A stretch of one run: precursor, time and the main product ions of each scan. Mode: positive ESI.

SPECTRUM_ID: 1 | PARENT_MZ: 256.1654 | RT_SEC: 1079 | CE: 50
#m/z, Height
55.0547, 2695
74.6811, 2683
83.4561, 2903
176.5767, 2634
177.5507, 3083
180.0869, 2612
195.0374, 2917
228.4093, 10000

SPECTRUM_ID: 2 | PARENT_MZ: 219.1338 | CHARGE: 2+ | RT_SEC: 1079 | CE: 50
#m/z, Height
56.0493, 2496
60.0443, 7095
72.0807, 2725
74.0599, 9038
86.0965, 6509
94.6282, 1417
118.0861, 1494
173.1285, 2139
228.4163, 10000
323.0445, 1550
329.8151, 1626
357.0955, 1744

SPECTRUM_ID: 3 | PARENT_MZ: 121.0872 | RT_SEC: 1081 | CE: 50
#m/z, Height
56.0494, 2546
74.0784, 7236
93.0697, 1899
104.0577, 4575
121.0841, 10000

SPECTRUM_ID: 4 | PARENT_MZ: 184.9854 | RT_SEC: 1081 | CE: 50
#m/z, Height
44.0547, 8047
55.2469, 8579
55.2893, 8706
64.5313, 9751
74.8796, 8555
164.4480, 10000

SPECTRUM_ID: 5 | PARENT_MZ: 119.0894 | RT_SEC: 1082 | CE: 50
#m/z, Height
43.5156, 5049
45.3305, 5049
48.3302, 5425
56.0575, 6152
58.7568, 5698
63.2837, 5200
72.0806, 10000
73.0841, 9805

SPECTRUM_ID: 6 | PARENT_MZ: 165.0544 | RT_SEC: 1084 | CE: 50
#m/z, Height
54.8013, 4080
95.0489, 10000
119.0493, 8223
123.0447, 6646
153.5528, 5796
159.4579, 4346

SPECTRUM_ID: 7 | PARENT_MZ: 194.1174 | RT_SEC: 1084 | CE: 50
#m/z, Height
48.9496, 5093
87.9837, 4771
107.0495, 5151
135.0445, 10000

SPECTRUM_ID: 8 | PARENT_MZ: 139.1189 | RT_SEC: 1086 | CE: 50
#m/z, Height
46.4976, 5220
59.5461, 5020
92.1100, 10000
121.7411, 4661

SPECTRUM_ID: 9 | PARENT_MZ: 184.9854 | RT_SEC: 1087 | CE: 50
#m/z, Height
46.7308, 7798
57.7707, 8535
70.8901, 9351
76.8020, 8535
85.4722, 8906
94.0221, 9604
108.9687, 9048
171.4617, 10000

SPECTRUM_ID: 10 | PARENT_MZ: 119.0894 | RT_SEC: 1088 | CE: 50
#m/z, Height
52.2837, 3643
73.0842, 10000
73.3888, 3367
119.0893, 5508

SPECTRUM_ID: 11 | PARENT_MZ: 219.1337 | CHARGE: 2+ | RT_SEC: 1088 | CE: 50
#m/z, Height
52.3379, 1732
55.0583, 1582
56.0493, 2025
60.0442, 8428
72.0809, 2695
74.0599, 8984
83.7394, 1488
86.0961, 7612
105.2212, 1583
132.1021, 2749
152.1512, 1493
173.1290, 2349
187.6992, 1406
228.3979, 3218
228.4288, 10000

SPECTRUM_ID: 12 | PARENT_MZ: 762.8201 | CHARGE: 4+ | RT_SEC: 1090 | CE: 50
#m/z, Height
212.4852, 4934
228.4129, 10000
468.1511, 4512
1277.5112, 4973
2427.4790, 5376

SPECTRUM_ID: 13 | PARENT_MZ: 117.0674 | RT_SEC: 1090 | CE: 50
#m/z, Height
70.0650, 2395
71.0683, 10000
72.0808, 254
93.9902, 249

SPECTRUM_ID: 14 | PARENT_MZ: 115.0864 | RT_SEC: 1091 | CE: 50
#m/z, Height
45.7455, 282
57.3174, 292
63.4112, 303
69.4760, 334
70.0650, 10000
86.7108, 335
97.0758, 326
115.0864, 1236

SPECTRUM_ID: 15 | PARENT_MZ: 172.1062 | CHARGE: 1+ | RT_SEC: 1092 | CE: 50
#m/z, Height
46.2887, 3604
100.5994, 3267
126.1010, 10000
132.8323, 3049

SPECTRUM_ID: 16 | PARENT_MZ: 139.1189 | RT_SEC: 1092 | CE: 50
#m/z, Height
47.0012, 3240
47.1873, 3181
72.5145, 2915
75.6526, 3259
77.5081, 2927
92.1103, 10000
96.6000, 3093
105.6242, 3948
113.1741, 3369
118.1906, 3525

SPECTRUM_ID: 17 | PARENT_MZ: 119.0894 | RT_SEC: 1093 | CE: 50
#m/z, Height
56.0497, 2939
56.0575, 3518
72.0806, 3074
73.0840, 10000

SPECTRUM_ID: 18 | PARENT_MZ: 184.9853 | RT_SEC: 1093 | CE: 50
#m/z, Height
41.9568, 10000
51.9149, 8076
51.9683, 8345
55.0372, 7075
58.0650, 9033
60.9506, 7788
64.0370, 8833
67.8860, 8267
68.8996, 8564
72.0812, 7847
79.0634, 7368
79.0699, 8154
81.0367, 9609
93.0269, 8628
109.9003, 7769
113.0862, 9170
117.0246, 8086
119.1317, 9414
140.9508, 9800
150.1439, 8428
150.8420, 7749
158.8515, 8335
166.1048, 8867
166.1369, 9067
169.1560, 8887
181.9048, 9565
181.9836, 8047

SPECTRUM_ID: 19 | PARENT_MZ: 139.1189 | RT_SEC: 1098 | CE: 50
#m/z, Height
52.5623, 7577
63.8016, 6785
92.1101, 7997
139.1227, 10000

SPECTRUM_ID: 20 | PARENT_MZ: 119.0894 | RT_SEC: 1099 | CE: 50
#m/z, Height
48.9829, 3972
51.7909, 3940
61.3554, 5107
62.4140, 4370
73.0841, 10000
105.2960, 4968

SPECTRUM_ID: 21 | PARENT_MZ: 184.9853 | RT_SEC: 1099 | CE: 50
#m/z, Height
61.2320, 7275
117.9793, 10000

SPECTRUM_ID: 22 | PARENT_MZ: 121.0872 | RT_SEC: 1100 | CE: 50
#m/z, Height
56.0496, 1427
57.0335, 1508
74.0783, 5117
103.0542, 1517
104.0578, 4126
104.0708, 2131
121.0846, 10000

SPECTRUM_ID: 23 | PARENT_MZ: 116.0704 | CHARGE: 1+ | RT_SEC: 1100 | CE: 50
#m/z, Height
70.0651, 10000
116.0706, 2465

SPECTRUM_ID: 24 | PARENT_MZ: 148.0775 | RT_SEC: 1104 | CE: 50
#m/z, Height
56.0495, 1669
84.0444, 10000
85.0842, 3640
102.0552, 1793

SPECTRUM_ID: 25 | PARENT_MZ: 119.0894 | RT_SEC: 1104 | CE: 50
#m/z, Height
53.7731, 3953
54.2608, 3259
62.0712, 3589
73.0842, 10000

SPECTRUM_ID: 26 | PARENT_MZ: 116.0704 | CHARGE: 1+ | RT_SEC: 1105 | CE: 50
#m/z, Height
70.0650, 10000
116.0705, 2177

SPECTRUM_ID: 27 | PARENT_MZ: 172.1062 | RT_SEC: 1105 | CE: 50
#m/z, Height
46.4848, 3330
62.4063, 3584
85.3259, 3499
126.1007, 10000

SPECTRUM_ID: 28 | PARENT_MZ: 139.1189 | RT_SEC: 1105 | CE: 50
#m/z, Height
92.1100, 10000
113.8944, 6450
131.8417, 5259
139.1228, 9844

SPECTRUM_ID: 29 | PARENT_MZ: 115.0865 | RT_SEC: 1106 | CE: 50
#m/z, Height
45.9153, 340
70.0650, 10000
70.9095, 331
97.0762, 404
115.0866, 728

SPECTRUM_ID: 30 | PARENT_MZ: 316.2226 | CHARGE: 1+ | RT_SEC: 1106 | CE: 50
#m/z, Height
72.0807, 6133
127.7566, 3149
161.7545, 2991
176.1525, 3132
227.3493, 2932
228.4006, 5889
228.4267, 10000

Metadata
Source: Escherichia coli
MS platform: Thermo Orbitrap Exploris 240
Treatment: untreated growth control
Material: culture supernatant
Time: 2 h
Strain: clinical isolate
Run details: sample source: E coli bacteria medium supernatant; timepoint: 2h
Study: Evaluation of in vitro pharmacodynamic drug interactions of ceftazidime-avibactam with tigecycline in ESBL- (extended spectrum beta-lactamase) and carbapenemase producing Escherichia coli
